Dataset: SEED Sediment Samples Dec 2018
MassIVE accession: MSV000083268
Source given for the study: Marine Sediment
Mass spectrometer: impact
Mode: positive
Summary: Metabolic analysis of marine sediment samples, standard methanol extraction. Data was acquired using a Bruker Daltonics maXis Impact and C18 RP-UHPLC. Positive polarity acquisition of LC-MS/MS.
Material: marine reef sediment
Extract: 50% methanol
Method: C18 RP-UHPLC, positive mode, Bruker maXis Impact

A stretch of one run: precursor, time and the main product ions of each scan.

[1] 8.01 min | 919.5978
158.9655,2  226.9529,2  310.9238,1  378.9123,1  787.5173,1  915.9094,1  919.5971,100

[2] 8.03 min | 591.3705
81.0704,1  109.1022,1  121.1018,1  147.1154,1  158.9624,2  200.9526,1  283.2613,1  307.2611,15  308.2682,3  309.2711,3  591.3702,100

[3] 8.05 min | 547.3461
226.9467,1  283.2635,6  284.2649,1  307.2631,3  308.2653,1  545.3435,1  545.4023,1  547.3452,100

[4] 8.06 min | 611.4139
64.9800,3  200.9524,25  216.9236,5  226.9529,3  547.3457,10  547.8392,2  611.4120,100

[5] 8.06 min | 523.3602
243.1197,1  283.2624,4  284.2683,1  315.1407,1  397.2162,1  523.3614,100

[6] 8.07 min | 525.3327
283.2627,5  523.3604,71  525.3323,100

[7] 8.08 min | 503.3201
283.2631,6  284.2700,1  307.2640,1  503.3190,100

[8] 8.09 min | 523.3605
128.9547,3  283.2688,4  284.2633,2  523.3609,100

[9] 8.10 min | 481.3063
80.9494,1  216.9234,1  283.2637,5  284.2701,2  479.3351,12  481.3058,100

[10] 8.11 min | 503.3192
128.9541,2  283.2639,3  284.2720,2  501.3911,1  503.3185,100

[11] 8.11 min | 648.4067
174.9501,2  200.9539,3  226.9495,1  307.2679,2  309.2737,2  613.3833,1  648.4048,100

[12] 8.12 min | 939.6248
158.9629,1  200.9516,1  226.9510,1  283.2648,1  896.5588,1  939.6247,100

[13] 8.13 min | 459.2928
89.0596,3  283.2654,15  456.4376,3  457.3493,4  459.2925,100

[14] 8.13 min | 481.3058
90.9769,8  479.3378,18  481.3051,100

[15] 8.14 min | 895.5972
226.9521,1  284.2687,1  895.5967,100

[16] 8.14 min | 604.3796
128.9538,1  200.9542,1  226.9480,1  309.2787,2  310.2759,1  602.3658,1  604.3785,100

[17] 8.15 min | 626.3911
541.0105,11  559.0152,5  560.3536,5  623.0305,100  624.0314,31  626.3925,18

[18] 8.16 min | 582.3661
309.2774,2  310.2815,1  582.3660,100

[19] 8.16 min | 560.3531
309.2792,3  310.2811,1  560.3521,100

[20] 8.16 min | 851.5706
226.9499,1  851.5708,100

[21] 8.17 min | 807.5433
807.5440,100

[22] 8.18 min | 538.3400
200.9504,1  309.2774,3  310.2809,1  538.3400,100

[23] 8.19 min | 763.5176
763.5179,100

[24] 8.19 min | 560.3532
158.9637,2  309.2846,3  560.3531,100

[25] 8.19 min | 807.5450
158.9622,1  200.9527,2  216.9230,1  226.9498,3  264.9275,1  396.8777,1  717.2228,1  774.4860,1  804.5435,1  804.8297,1  805.0477,1  805.5207,1  807.5449,100

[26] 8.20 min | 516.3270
309.2779,3  516.3263,100

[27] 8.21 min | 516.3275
309.2787,2  310.2843,1  516.3268,100

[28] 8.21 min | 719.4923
719.4923,100

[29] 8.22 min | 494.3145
128.9551,1  309.2807,4  310.2791,1  494.3137,100

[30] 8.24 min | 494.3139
158.9638,1  226.9514,1  309.2775,2  494.3132,100

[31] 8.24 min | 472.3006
200.9521,7  309.2783,3  472.2998,100

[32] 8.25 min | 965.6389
158.9654,3  200.9503,2  216.9366,1  226.9531,8  352.9070,2  486.8810,1  488.8786,2  556.8716,2  557.8783,2  833.5484,2  877.6017,3  965.6395,100

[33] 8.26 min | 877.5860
877.5861,100

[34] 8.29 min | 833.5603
833.5599,100

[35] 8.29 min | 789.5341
789.5339,100

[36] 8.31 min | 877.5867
158.9653,3  200.9553,6  226.9497,8  301.2095,5  336.9351,4  411.1971,3  468.8917,3  745.5094,10  746.5019,6  875.5552,8  876.0284,3  877.5839,100

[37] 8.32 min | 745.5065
745.5071,100

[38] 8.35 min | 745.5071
200.9517,2  226.9498,1  336.9244,1  743.4684,2  743.9756,1  745.5070,100

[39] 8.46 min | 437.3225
435.3076,37  437.3243,100

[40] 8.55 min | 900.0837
90.9760,4  133.0856,5  158.9629,13  200.9494,5  216.9221,6  218.9159,4  226.9527,19  307.2653,4  352.9168,10  420.9003,6  488.8936,4  896.5668,5  900.0819,100

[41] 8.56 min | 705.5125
158.9639,4  200.9511,2  216.9230,2  226.9504,12  232.9115,2  671.4276,2  671.9472,1  705.5106,100

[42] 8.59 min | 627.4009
158.9640,10  200.9508,7  216.9271,12  226.9502,9  307.2670,5  542.0250,5  560.0313,5  624.0338,59  625.0234,8  627.3980,100

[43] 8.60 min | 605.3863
158.9659,3  200.9518,10  311.2914,3  336.9217,2  605.3851,100

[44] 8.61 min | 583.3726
200.9536,1  226.9516,1  311.2934,3  581.2903,1  583.3739,100

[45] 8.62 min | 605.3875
158.9615,5  200.9507,51  336.9311,7  605.3859,100

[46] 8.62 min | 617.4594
289.9406,8  331.9574,7  351.9611,6  393.9707,13  413.9745,12  415.9711,10  455.9911,13  475.9969,15  477.9893,30  540.0067,71  558.0184,36  583.3745,20  583.8749,19  617.4604,100

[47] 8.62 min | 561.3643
128.9524,1  218.9228,1  242.8446,1  311.2948,2  312.2997,1  559.1310,2  559.5129,2  561.3599,100

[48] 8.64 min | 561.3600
158.9663,1  311.2976,3  559.1278,2  559.5180,1  561.3598,100

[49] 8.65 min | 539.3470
64.9777,1  80.9483,1  184.8880,1  200.9520,5  226.9465,1  256.2621,1  282.2805,1  311.2964,4  312.3000,1  336.9344,1  539.3468,100

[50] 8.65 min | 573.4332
184.8880,5  200.9545,7  539.3454,78  539.8500,56  540.3491,27  540.8544,8  573.4327,100

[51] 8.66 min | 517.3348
128.9519,1  184.8889,2  200.9538,1  311.2920,4  312.2971,1  517.3347,100

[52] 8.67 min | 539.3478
200.9519,16  282.2758,3  311.2927,3  336.9248,3  537.3314,2  539.3477,100

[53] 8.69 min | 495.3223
89.0583,1  90.9766,4  158.9648,3  184.8889,2  226.9534,2  311.2966,2  312.2959,1  493.2361,2  495.3208,100

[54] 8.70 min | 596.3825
158.9643,3  190.9228,4  200.9517,26  311.2962,5  320.8567,3  326.8980,3  596.3814,100

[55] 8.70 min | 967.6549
90.9791,1  140.0664,1  158.9628,2  200.9534,1  216.9201,1  226.9528,5  352.8969,2  362.9318,1  488.8923,1  556.8764,1  965.6318,1  967.6554,100

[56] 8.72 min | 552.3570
184.8870,1  242.8503,1  337.3055,2  550.6237,4  552.3554,100

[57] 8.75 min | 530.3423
64.9783,2  158.9636,2  190.9205,2  200.9518,5  530.3427,100

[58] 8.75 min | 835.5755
226.9509,1  833.5588,5  835.5754,100

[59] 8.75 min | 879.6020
140.0665,1  158.9640,3  200.9523,4  216.9204,2  226.9517,6  294.9364,1  336.9267,4  404.9141,1  472.9048,1  553.2775,1  876.5496,1  877.5582,1  879.6025,100

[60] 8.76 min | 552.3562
216.9221,30  226.9497,31  280.8952,12  298.3543,13  550.6287,100  552.3522,96
